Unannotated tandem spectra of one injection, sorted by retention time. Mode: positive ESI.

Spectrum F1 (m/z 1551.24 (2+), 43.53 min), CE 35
**big peaks (>33%)** 1257.36
**mid-size peaks (8-33%)** 1498.70; 1207.86; 1463.55; 1976.98; 997.61; 1158.31; 1248.07; 589.31; 1499.33; 1532.96; 1248.84; 1533.72; 1489.92; 1044.60; 1905.73
**small peaks (<8%)** 1053.49; 1523.88

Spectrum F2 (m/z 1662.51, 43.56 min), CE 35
**big peaks (>33%)** 1589.71
**mid-size peaks (8-33%)** 1494.32; 1551.23; 1636.50; 717.12; 1478.73; 1536.37; 1416.79; 1634.82; 1586.47; 1426.70; 1561.64; 1500.78; 1644.86; 1590.47; 1429.49; 1549.37; 1528.98

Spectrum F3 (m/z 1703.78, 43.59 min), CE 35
**big peaks (>33%)** 1630.61; 1551.52; 1529.92
**mid-size peaks (8-33%)** 1552.51; 1685.24; 1530.99; 1252.44; 1590.07; 1624.89; 1413.34; 1641.15; 1596.38; 1625.73; 1054.12; 1482.88; 1100.29; 1574.87; 1636.99

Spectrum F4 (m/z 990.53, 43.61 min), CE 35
**big peaks (>33%)** 728.46
**mid-size peaks (8-33%)** 971.79; 972.49; 743.42; 481.22
**small peaks (<8%)** 844.33; 971.19; 953.57; 810.14; 875.73; 973.45; 954.55; 630.31; 962.84; 961.71; 943.79; 853.80; 946.09

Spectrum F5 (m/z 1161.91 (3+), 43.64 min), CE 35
**big peaks (>33%)** 1087.57; 1540.81; 1143.50; 1198.38; 1377.88; 1088.58; 728.71; 1541.86; 972.17; 1378.78; 1144.31; 971.41
**mid-size peaks (8-33%)** 1089.63; 982.31; 1104.70; 1129.92; 1199.34; 1140.36

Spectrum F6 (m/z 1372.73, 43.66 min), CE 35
**big peaks (>33%)** 1087.52; 728.49; 1353.81; 1354.91
**mid-size peaks (8-33%)** 1318.49; 1125.17; 1315.25; 1242.31; 1306.54; 1257.42; 1015.45; 1218.04; 1308.33; 1355.80; 582.24; 1145.28
**small peaks (<8%)** 1204.19; 1244.69

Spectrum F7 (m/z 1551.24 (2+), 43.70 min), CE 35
**big peaks (>33%)** 1257.48
**mid-size peaks (8-33%)** 1248.97; 1207.72; 1463.58; 1534.25; 1498.98; 1976.84; 1258.20; 997.43; 1053.44; 1353.66; 1158.45; 1489.94; 1390.62; 589.28; 1977.80; 1199.07; 1490.62

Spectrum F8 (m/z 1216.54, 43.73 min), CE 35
**big peaks (>33%)** 1198.37; 606.32; 605.72; 1197.57; 753.31; 611.24; 464.25; 490.99
**mid-size peaks (8-33%)** 1169.82; 1171.13; 1199.09; 1103.31; 1201.81; 1180.57; 1101.82; 1193.24; 1151.30; 350.06

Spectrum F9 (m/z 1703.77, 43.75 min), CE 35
**big peaks (>33%)** 1630.47; 1549.41; 1067.76; 1604.11; 1551.63; 1573.91; 1684.86; 1463.23
**mid-size peaks (8-33%)** 1553.91; 1543.71; 1410.77; 1636.50; 1537.08; 984.78; 868.64; 1658.57; 979.34; 1662.35

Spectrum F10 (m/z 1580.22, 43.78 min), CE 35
**big peaks (>33%)** 1551.43; 1521.82; 1552.53
**mid-size peaks (8-33%)** 1495.14; 1550.72; 1358.48; 1258.17; 1275.68; 975.56; 1402.48; 1285.64; 1334.20; 1504.89; 1538.97; 1438.49; 1534.55; 1559.92; 1517.40

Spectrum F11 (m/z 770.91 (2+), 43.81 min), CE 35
**big peaks (>33%)** 1087.57; 752.98
**mid-size peaks (8-33%)** 752.04; 1088.53; 728.44; 355.18; 454.35; 734.17; 751.04; 735.01; 656.96; 426.23
**small peaks (<8%)** 711.30; 634.85; 727.05; 656.29; 676.80; 453.72

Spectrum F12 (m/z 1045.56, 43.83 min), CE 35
**big peaks (>33%)** 1027.69; 1026.84; 1028.61
**mid-size peaks (8-33%)** 1009.50; 1001.68; 1015.62; 983.37; 930.71; 1000.83; 1013.47; 1008.65; 981.94; 1025.63; 956.82; 987.86
**small peaks (<8%)** 1010.62; 997.09; 1004.16

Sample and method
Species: Homo sapiens
Mass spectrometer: Thermo LTQ XL
Preparation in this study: Sweat pooled, frozen, lyophilized; SDS-PAGE in 2 gels (175 ug peptides or 2 ug protein), slices excised, in-gel digested, reversed-phase nanoLC-MS/MS (Easy-Spray PepMap) on LTQ XL.
Treatment: exercise on treadmill
Material: sweat
Fraction: gel slice 4
Method: gel loaded with 175ug_Peptide
Study: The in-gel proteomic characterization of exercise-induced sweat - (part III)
